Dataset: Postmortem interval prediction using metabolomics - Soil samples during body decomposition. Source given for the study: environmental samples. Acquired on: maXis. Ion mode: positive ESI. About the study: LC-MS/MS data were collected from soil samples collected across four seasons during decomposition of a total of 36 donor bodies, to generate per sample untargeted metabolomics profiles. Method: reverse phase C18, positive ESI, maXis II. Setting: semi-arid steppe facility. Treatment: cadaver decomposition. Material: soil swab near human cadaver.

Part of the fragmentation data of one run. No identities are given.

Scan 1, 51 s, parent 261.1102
strong (>30%): 143.1084 151.0324 191.0580 200.0953 200.9870 209.0618 221.0084 245.1148
medium (5-30%): 183.1174 236.1326

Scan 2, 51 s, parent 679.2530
strong (>30%): 337.1017 365.1350
medium (5-30%): 338.1079 366.1404
weak (<5%): 243.0953 277.0828 365.0274 366.0594 367.1497 489.1322

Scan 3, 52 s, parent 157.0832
strong (>30%): 157.0831
medium (5-30%): 97.0374 125.0091

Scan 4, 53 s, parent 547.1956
strong (>30%): 337.1058
medium (5-30%): 233.0781 337.0451 338.1095
weak (<5%): 133.9700 173.0141 234.0696 338.0424 339.1243 362.9155 489.8907 521.1631

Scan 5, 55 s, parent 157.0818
strong (>30%): 157.0816
medium (5-30%): 124.9968

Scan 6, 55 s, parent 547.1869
strong (>30%): 337.1010
medium (5-30%): 233.0732 338.0816 338.1092
weak (<5%): 95.0060 105.0192 191.0627 234.0646 260.9979 335.9520 337.9124 508.9997

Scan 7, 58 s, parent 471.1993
strong (>30%): 337.0993
medium (5-30%): 158.0828 233.0511 233.0792 261.1122 262.1063 271.0215 338.1033 402.0236
weak (<5%): 135.1000 149.0519 157.0800 261.0578 469.2084

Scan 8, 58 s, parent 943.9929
strong (>30%): 943.9952
medium (5-30%): 225.0000 324.0912 337.1249 377.8894 424.4829 565.7826 602.0930 639.0742 663.3306 677.9924 729.9195 940.0442
weak (<5%): 730.7864

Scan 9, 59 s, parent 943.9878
strong (>30%): 943.9923
medium (5-30%): 424.4786 457.8479 498.5102 534.1252 545.9775 754.9796
weak (<5%): 347.0088 412.9409 454.9071 593.9281 663.1630 664.0565 769.0284

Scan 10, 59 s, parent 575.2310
strong (>30%): 261.1076 337.1015 365.1373
medium (5-30%): 262.0909 337.1646 338.1040 365.0042 366.1234 367.1342 368.1520
weak (<5%): 243.0562 365.0632 399.1696 410.9090

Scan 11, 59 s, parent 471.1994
strong (>30%): 261.1083 337.0924
medium (5-30%): 233.0818 242.0473 261.0496 262.1230 263.1179 313.0349 338.1145 339.0347 382.8280 388.2168 413.0952 453.3210

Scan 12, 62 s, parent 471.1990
strong (>30%): 337.1041 338.1056
medium (5-30%): 163.0768 201.0046 233.0881 237.1322 261.0909 261.1079 262.0744 262.1138 271.0850 337.9800 339.0907 405.1649

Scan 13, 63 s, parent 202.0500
strong (>30%): 202.0478
medium (5-30%): 108.0869 124.0810 167.1068 183.1359 185.0841 185.1187 187.0850

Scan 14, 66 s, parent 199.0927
strong (>30%): 89.0596 97.0660 105.0337 139.0748 176.9764 178.9995 181.0508 181.1587 182.0725 184.0417

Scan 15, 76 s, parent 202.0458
strong (>30%): 86.0584 153.0928 167.0725 169.0447

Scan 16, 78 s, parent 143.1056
strong (>30%): 125.0993 143.1034
medium (5-30%): 97.1066 105.0328 113.0643 113.9635 125.0778

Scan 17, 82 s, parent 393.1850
strong (>30%): 233.0750 234.0828
medium (5-30%): 149.0229 162.9692 280.1586 295.1426 325.1111 329.1817 359.1409 391.2152
weak (<5%): 265.0959

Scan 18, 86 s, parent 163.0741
strong (>30%): 105.0343

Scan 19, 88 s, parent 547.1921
strong (>30%): 337.1031
medium (5-30%): 233.0782 338.1106
weak (<5%): 163.0725 280.0436 329.2081 339.1122 365.1115 407.0564 509.1791

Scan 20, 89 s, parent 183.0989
strong (>30%): 183.0979
medium (5-30%): 98.9643 113.9791 141.9552 159.9697 167.1159 177.9778
weak (<5%): 159.9185 165.0905

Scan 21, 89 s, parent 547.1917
strong (>30%): 337.1029
medium (5-30%): 233.0781 338.1064
weak (<5%): 233.0440 234.0592 234.0822 235.0784 321.2213 338.0621 339.1110

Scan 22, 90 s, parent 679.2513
strong (>30%): 337.1049 365.1336
medium (5-30%): 338.1092 365.0789 366.1389 367.1376
weak (<5%): 287.3102 336.7987 339.1468 365.0395 485.1064

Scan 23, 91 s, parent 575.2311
strong (>30%): 261.1100 337.1044 365.1365 366.1344
medium (5-30%): 233.0337 233.0799 259.1064 263.0696 339.1130 365.0437 366.7849 405.0622
weak (<5%): 262.0616 555.1153

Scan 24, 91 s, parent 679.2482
strong (>30%): 337.1033 365.1343
medium (5-30%): 338.1017 366.1365
weak (<5%): 315.9853 339.1038 367.1505

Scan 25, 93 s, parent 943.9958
strong (>30%): 943.9931
medium (5-30%): 319.1769 385.9511 391.0899 408.8505 424.4713 433.4927 434.9218 438.9029 489.8667 531.8551 635.3345 906.1919 941.4930

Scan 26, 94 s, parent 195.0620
strong (>30%): 195.0608
medium (5-30%): 167.1386

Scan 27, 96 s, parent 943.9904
strong (>30%): 944.0023
medium (5-30%): 180.0609 424.4747 445.0469 499.1974 509.8590 510.8502 597.1695 607.0793 630.0035 657.9502 658.9367 664.1667 874.1502

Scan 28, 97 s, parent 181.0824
strong (>30%): 181.0807
medium (5-30%): 105.0292
weak (<5%): 97.9618 113.9898 139.9594 159.9726 165.1397

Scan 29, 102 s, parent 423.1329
strong (>30%): 291.0868
medium (5-30%): 118.0807 139.0372 165.0519 233.0785 261.0851 291.0325 292.0754 292.0893 293.0805 311.0603 335.1791 367.1903 421.1467

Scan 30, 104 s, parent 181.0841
strong (>30%): 181.0829
medium (5-30%): 93.0700 102.9656 125.0499 138.0591 159.9673 177.9851

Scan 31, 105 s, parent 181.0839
strong (>30%): 181.0870
medium (5-30%): 141.9444 157.9660 159.9166 159.9704 165.0836

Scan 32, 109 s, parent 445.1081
strong (>30%): 233.0156 233.0751 443.3392
medium (5-30%): 214.1405 234.0835 235.1057 243.0339 247.0241 261.1120 347.0697 347.1164 365.0961 399.1080 443.0650

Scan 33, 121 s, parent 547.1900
strong (>30%): 337.1041 338.1052
medium (5-30%): 233.0759 337.0272
weak (<5%): 160.9910 234.0808 247.7613 291.0754 339.1121 387.0146 425.1008 545.1231

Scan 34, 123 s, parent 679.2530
strong (>30%): 337.0996 365.1340
medium (5-30%): 338.1059 366.1343 367.1483
weak (<5%): 243.1001 339.1111 365.0293

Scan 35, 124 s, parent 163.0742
strong (>30%): 105.0321 163.0739

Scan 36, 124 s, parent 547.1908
strong (>30%): 337.1039
medium (5-30%): 233.0774 337.0219 338.1069
weak (<5%): 181.0354 206.1167 273.1463 336.1172 337.9865 339.1054 365.1304 388.9712

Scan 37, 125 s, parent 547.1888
strong (>30%): 337.1030
medium (5-30%): 233.0771 338.1104
weak (<5%): 227.9285 256.9944 337.0186 367.1332 511.0968

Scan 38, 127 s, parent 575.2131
strong (>30%): 261.1014 337.1097 365.1339
medium (5-30%): 151.0066 233.0787 234.0676 276.0946 280.0204 337.0081 337.2465 338.0800 339.0963 366.1408 367.1266

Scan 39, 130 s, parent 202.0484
strong (>30%): 202.0524
medium (5-30%): 86.9680 108.0846 159.0855 181.0873 183.1368 184.1256

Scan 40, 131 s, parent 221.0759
strong (>30%): 221.0732
medium (5-30%): 119.0871 165.1587 210.0156

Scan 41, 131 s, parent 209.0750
strong (>30%): 105.0357 149.0576
medium (5-30%): 149.0379 151.1253 169.1290 181.0936 194.0212

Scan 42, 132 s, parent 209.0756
strong (>30%): 149.0609 209.0788
medium (5-30%): 109.0259 125.9736 149.0299 177.0509 178.0509 185.0522 193.0206 194.0283 194.0550
weak (<5%): 170.0628 187.0058

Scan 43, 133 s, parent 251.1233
strong (>30%): 251.1246
medium (5-30%): 93.0340 134.0955 189.1655 193.0818 205.1326 207.0625 233.1406 236.1297
weak (<5%): 210.1714 236.0627

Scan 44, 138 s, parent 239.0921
strong (>30%): 123.0702 222.9071 239.0919
medium (5-30%): 99.0490 105.0328 110.0639 117.0879 143.1015 163.0738 165.0876 205.0986 221.0790 223.0362 237.1602

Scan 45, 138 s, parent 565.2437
strong (>30%): 251.1182
medium (5-30%): 167.0446 251.0007 252.1281 253.1181 281.0788 321.2130 337.1092 338.0839 339.1168 365.1365 366.0988
weak (<5%): 231.1093 301.0921

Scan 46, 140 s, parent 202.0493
strong (>30%): 202.0466
medium (5-30%): 137.0563 154.8342 155.1033 183.1122 183.1372 185.1432 189.0400

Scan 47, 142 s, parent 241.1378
strong (>30%): 241.1374
medium (5-30%): 117.0749 121.1007 141.0903 149.1201 178.1003 195.1407 205.1131 207.0995 223.0925 223.1990 225.1002

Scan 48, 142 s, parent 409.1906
strong (>30%): 170.9918 183.0742 185.0486 209.0802 223.0898 224.0690 226.1174 233.0779 267.1096 283.1093 340.2251 347.1062 347.1729 367.3931

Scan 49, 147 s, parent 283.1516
strong (>30%): 283.1490
medium (5-30%): 247.2410 248.2395 265.1092 265.1392 265.2451 281.0950 281.1302
weak (<5%): 101.0638 129.0684 197.1269 212.0285 223.1202 260.1046

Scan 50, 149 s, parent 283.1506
strong (>30%): 265.1495 283.1517
medium (5-30%): 129.0826 139.1145 157.1264 167.1395 180.0497 191.1685 213.1789 239.0856 265.2214 265.2605 266.1390 281.1394

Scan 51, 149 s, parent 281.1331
strong (>30%): 281.1323
medium (5-30%): 105.0386 113.0503 149.0135 149.1307 165.1308 175.1088 195.1730 213.1712 247.2349 261.0489 265.1029 265.1335 279.1042

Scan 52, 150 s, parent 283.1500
strong (>30%): 283.1513
medium (5-30%): 97.9672 99.0506 143.1071 195.1805 206.9569 241.1175 247.1131 265.1323 281.1351
weak (<5%): 183.0920 195.1347 248.2349 249.0921

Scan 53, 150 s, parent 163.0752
strong (>30%): 105.0294

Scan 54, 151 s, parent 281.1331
strong (>30%): 265.1484 281.1319
medium (5-30%): 85.0998 105.0191 149.1368 177.1651 186.0995 193.1542 195.1677 231.0661 233.0661 261.2014 265.2463 277.0168

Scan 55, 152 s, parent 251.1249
strong (>30%): 251.1257
medium (5-30%): 169.1614 183.9994 205.0937 205.1330 220.8116 221.0534 235.1214 246.0168
weak (<5%): 238.2301

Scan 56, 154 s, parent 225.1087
strong (>30%): 225.1088
medium (5-30%): 99.0347 121.0585 149.1028 164.0760 167.1071 177.0895 180.0989 181.0327 184.1423 207.0985 207.1213 215.0242
weak (<5%): 166.9546

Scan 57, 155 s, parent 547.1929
strong (>30%): 337.1011
medium (5-30%): 233.0784 338.1041
weak (<5%): 185.0741 261.1031 265.1285 272.1075 307.0984 309.1272 312.7661 328.9630 339.1232 342.9687 366.1283

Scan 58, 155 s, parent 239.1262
strong (>30%): 163.0776
medium (5-30%): 85.1043 97.1048 105.0340 113.0886 127.0794 162.9769 165.0869 179.0847 185.0149 193.1268 207.1051 221.0954 223.1009

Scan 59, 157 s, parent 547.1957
strong (>30%): 337.1028
medium (5-30%): 233.0788 338.1073 339.1069
weak (<5%): 231.0559 234.0777 261.1099 267.1606 271.1167 305.1416 338.0660 351.0997 365.1262 387.1453

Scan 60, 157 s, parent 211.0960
strong (>30%): 149.0570 211.0922
medium (5-30%): 105.0326 109.0380 123.0277 123.0443 146.8392 149.0140 150.0435 150.0668 153.0916 179.0703 194.0847 195.1215

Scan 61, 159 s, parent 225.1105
strong (>30%): 225.1122
medium (5-30%): 95.0801 99.0383 121.0331 123.0745 127.1095 139.0435 139.0999 163.1111 165.0565 165.1303 168.0820 188.0624 209.1577

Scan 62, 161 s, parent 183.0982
strong (>30%): 183.1000
medium (5-30%): 160.9763 165.0843
weak (<5%): 123.0461 141.9457 148.9762 159.9717 177.9687 180.9781

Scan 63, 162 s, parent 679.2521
strong (>30%): 337.1010 365.1332
medium (5-30%): 338.1112 365.0580 366.1367 367.1410
weak (<5%): 203.0720 338.0736 366.0788

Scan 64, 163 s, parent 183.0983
strong (>30%): 91.0489 97.9663 165.0508 173.1043 177.9802 183.0969
medium (5-30%): 122.0200 123.0848 137.0744 139.0525 141.9459 159.9653 165.1323 173.0748

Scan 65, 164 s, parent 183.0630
strong (>30%): 183.0606
medium (5-30%): 95.0157 95.0525 120.9529 124.0745 141.9612 159.9646 160.9628 165.0863 166.0927 181.0843

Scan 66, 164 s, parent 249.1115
strong (>30%): 95.0555 148.0232 189.0769 191.1042 204.0656 214.9979 223.0923 231.0431 231.0669 231.1412 233.0750 233.1678 245.1085
medium (5-30%): 231.0943

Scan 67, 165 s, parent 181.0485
strong (>30%): 98.9717 99.0429 121.1015 131.9739 157.0603 163.8881 167.0300 173.9773
medium (5-30%): 159.9612 178.0644

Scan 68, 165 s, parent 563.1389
strong (>30%): 337.1032 365.1364 563.1343
medium (5-30%): 149.0478 221.0429 249.0713 249.1090 251.1259 275.0997 299.0797 305.1283 321.1045 321.1324 525.2600

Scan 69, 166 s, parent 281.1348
strong (>30%): 281.1339
medium (5-30%): 115.0732 129.0498 139.0360 141.0999 163.0697 163.1503 165.0962 166.0881 198.0982 199.1653 208.1698 209.1864 265.1461

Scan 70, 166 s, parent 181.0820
strong (>30%): 117.0436 181.0836
medium (5-30%): 97.9502 153.0913 159.9601 159.9716 165.0838

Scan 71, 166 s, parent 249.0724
strong (>30%): 249.0759
medium (5-30%): 149.0630 169.1543 183.0644 202.0503 204.0749 209.0635 223.0923 230.1403 231.1183 232.9867 233.1456

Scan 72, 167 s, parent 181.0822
strong (>30%): 93.0715 131.9686 181.0834
medium (5-30%): 121.0399 130.9664 159.9774 163.1062 165.0526 165.0964

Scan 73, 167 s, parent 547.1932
strong (>30%): 337.1033
medium (5-30%): 233.0816 234.0857 337.0229 338.1104
weak (<5%): 265.1386 267.1162 307.1458 339.0984 339.1414 375.0824 401.1485 532.1654 545.2102

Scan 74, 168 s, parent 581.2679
strong (>30%): 267.1569 337.1011
medium (5-30%): 200.0892 265.0999 265.1365 268.1607 269.1606 269.1762 283.1511 323.1461 337.0222 338.0726 338.1010 401.1579

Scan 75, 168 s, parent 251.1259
strong (>30%): 251.1223
medium (5-30%): 127.0416 166.0082 173.1710 175.0938 176.1119 182.9990 195.0724 205.1112 232.1686 234.0986 235.0938
weak (<5%): 197.1152 223.0587

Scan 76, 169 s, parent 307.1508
strong (>30%): 87.1075 178.0785 193.0881 227.1911 241.0137 279.0984 287.0923 289.0987 289.1599 291.1319 305.0166 305.0870 305.2196 305.2497

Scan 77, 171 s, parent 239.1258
strong (>30%): 105.0335 163.0719 164.0809 239.1222
medium (5-30%): 89.0623 123.0798 150.0931 151.1211 161.0951 164.0642 165.0870 175.1035 217.9022 227.0294

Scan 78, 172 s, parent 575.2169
strong (>30%): 261.1047 337.1064 365.1340 575.2095
medium (5-30%): 233.0756 234.0682 337.0673 338.1024 339.1261 366.1360 367.1738 417.1574 519.1550 573.1985

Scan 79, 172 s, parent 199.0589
strong (>30%): 140.0475 155.0713 199.0627
medium (5-30%): 104.9777 106.0320 111.0394 121.1045 123.0304 124.0544 139.1055 155.1137 160.9923 181.1312 197.0132

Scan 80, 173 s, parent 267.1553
strong (>30%): 267.1553
medium (5-30%): 249.1130
weak (<5%): 127.0770 129.0421 167.0930 197.1625 204.1516 215.0831 231.0991 237.1090 249.0775 249.1517 250.1153 265.1111

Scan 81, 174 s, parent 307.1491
strong (>30%): 105.0374 161.1395 165.0925 171.1049 230.0405 231.1022 232.2146 249.1157 261.0571 269.0612 271.1127 287.1617 289.0800 305.1462

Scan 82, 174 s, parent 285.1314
strong (>30%): 81.0618 99.0389 123.0425 123.0918 141.0910 145.0819 179.0582 237.0782 243.2258 247.0953 248.2385 249.1891 267.1038 283.1386

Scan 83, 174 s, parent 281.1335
strong (>30%): 109.0878 135.0457 153.1318 179.1047 183.0947 189.0889 212.1677 232.0127 247.0893 247.2068 247.2323 259.0233 265.1076 279.1145

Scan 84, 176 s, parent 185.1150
strong (>30%): 163.1123 185.1116
medium (5-30%): 85.0613 100.1148 125.0922 143.9462 163.0356 167.1021 169.0871 181.9547

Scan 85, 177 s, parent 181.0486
strong (>30%): 181.0509
medium (5-30%): 137.9930

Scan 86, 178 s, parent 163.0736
strong (>30%): 105.0328 163.0698
medium (5-30%): 91.0534 91.0593 122.1034 135.1094

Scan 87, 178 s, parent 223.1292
strong (>30%): 223.1272
medium (5-30%): 125.0988 162.0354 165.0909 173.0797 179.0779 179.1465 182.9364 189.0422 207.1061 207.1270
weak (<5%): 215.0517

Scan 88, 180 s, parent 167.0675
strong (>30%): 105.0333 167.0710
medium (5-30%): 102.9717 105.0138 106.0358 120.9576 144.0016 165.0313
weak (<5%): 124.0871 149.0989

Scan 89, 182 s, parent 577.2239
strong (>30%): 261.1116 337.1035 365.1324 577.2269
medium (5-30%): 263.1199 265.1411 267.1647 307.1459 337.0414 338.0734 338.1095 339.1113 366.1328 575.2106

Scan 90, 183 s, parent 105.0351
strong (>30%): 105.0325
medium (5-30%): 105.0687
weak (<5%): 105.1658 105.4533

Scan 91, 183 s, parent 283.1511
strong (>30%): 81.0679 99.0460 109.0980 167.1478 183.0953 185.1597 207.1059 233.0693 237.1465 247.1044 247.2364 265.2447 267.1624 281.1393
